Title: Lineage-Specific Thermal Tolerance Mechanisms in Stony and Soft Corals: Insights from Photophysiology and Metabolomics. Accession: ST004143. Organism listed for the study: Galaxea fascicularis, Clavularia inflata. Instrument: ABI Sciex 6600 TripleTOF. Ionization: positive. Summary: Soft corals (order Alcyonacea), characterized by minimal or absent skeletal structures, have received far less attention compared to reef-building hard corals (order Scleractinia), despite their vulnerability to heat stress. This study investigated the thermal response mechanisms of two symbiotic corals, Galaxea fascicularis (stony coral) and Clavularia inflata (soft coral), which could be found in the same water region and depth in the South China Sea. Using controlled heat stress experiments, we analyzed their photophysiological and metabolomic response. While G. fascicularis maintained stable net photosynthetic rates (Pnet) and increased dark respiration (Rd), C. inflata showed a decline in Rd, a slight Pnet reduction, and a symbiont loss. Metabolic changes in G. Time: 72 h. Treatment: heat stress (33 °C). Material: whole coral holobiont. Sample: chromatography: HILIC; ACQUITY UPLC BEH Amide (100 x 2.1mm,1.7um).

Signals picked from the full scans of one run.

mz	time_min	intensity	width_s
112.062	0.25	6.1e6	22
585.235	0.37	1.0e6	3
193.061	0.39	1.4e6	3
225.112	0.40	8.5e6	3
267.123	0.40	3.9e6	3
207.102	0.40	3.7e6	4
344.171	0.40	2.7e6	2
349.126	0.40	2.0e6	3
358.186	0.40	1.7e6	2
249.113	0.40	1.5e6	3
629.348	0.40	9.8e5	7
909.536	0.40	8.2e5	3
222.973	0.42	4.0e6	4
494.388	0.42	3.4e6	3
397.404	0.42	1.9e6	3
574.345	0.42	1.6e6	3
208.957	0.42	1.6e6	4
477.361	0.42	1.5e6	3
419.386	0.42	1.4e6	3
499.343	0.42	1.3e6	3
521.325	0.42	1.2e6	3
393.352	0.45	2.1e6	3
395.368	0.45	1.7e6	3
380.339	0.45	8.4e5	3
432.177	0.46	7.1e6	3
367.336	0.46	2.0e6	3
379.336	0.46	1.8e6	3
576.261	0.46	1.5e6	3
685.437	0.51	1.1e7	4
564.507	0.51	4.0e6	2
262.217	0.52	1.2e7	3
437.342	0.52	1.0e7	3
569.436	0.52	9.4e6	3
343.227	0.52	8.2e6	5
445.368	0.52	7.6e6	3
189.164	0.52	7.4e6	5
327.232	0.52	7.1e6	7
611.337	0.52	6.9e6	7
347.222	0.52	5.9e6	5
286.225	0.52	4.7e6	3
577.389	0.54	1.2e7	3
229.195	0.54	9.4e6	4
427.357	0.54	9.4e6	5
135.117	0.54	9.2e6	9
489.373	0.54	7.3e6	3
561.394	0.54	7.2e6	3
337.216	0.54	6.7e6	3
323.200	0.54	6.4e6	3
473.379	0.54	6.3e6	3
481.348	0.54	6.3e6	3
325.216	0.54	5.9e6	9
339.232	0.54	5.6e6	7
629.225	0.54	3.6e6	5
235.169	0.54	3.4e6	7
295.169	0.55	1.2e7	7
175.148	0.55	1.1e7	10
81.070	0.55	1.1e7	10
328.263	0.55	1.0e7	3
213.164	0.55	9.7e6	11
285.185	0.55	9.2e6	8
643.435	0.55	9.0e6	3
271.206	0.55	8.9e6	7
217.159	0.55	8.4e6	10
311.201	0.55	8.2e6	6
205.195	0.55	7.6e6	5
149.133	0.55	7.6e6	4
329.248	0.55	7.5e6	5
396.217	0.55	7.2e6	3
625.425	0.55	7.0e6	3
291.195	0.55	6.5e6	9
93.070	0.55	6.2e6	9
603.440	0.55	6.1e6	4
356.222	0.55	5.9e6	7
661.446	0.55	5.4e6	5
313.216	0.55	5.3e6	8
221.190	0.55	5.2e6	5
215.179	0.55	4.7e6	11
367.226	0.55	4.5e6	3
419.294	0.55	4.4e6	6
431.294	0.55	3.9e6	4
207.174	0.55	3.8e6	5
245.190	0.55	3.7e6	5
163.148	0.55	3.5e6	3
437.305	0.56	1.1e7	8
273.185	0.56	9.2e6	8
480.311	0.56	9.2e6	3
335.237	0.56	5.5e6	5
142.078	0.56	4.9e6	6
123.117	0.56	4.8e6	9
383.259	0.56	3.8e6	6
381.243	0.56	3.8e6	5
360.254	0.57	1.3e7	5
107.086	0.57	1.1e7	9
257.154	0.57	8.9e6	5
168.081	0.57	7.5e6	9
152.062	0.57	7.4e6	3
201.127	0.57	7.4e6	9
151.075	0.57	6.8e6	7
168.093	0.57	6.2e6	4
171.080	0.57	6.2e6	4
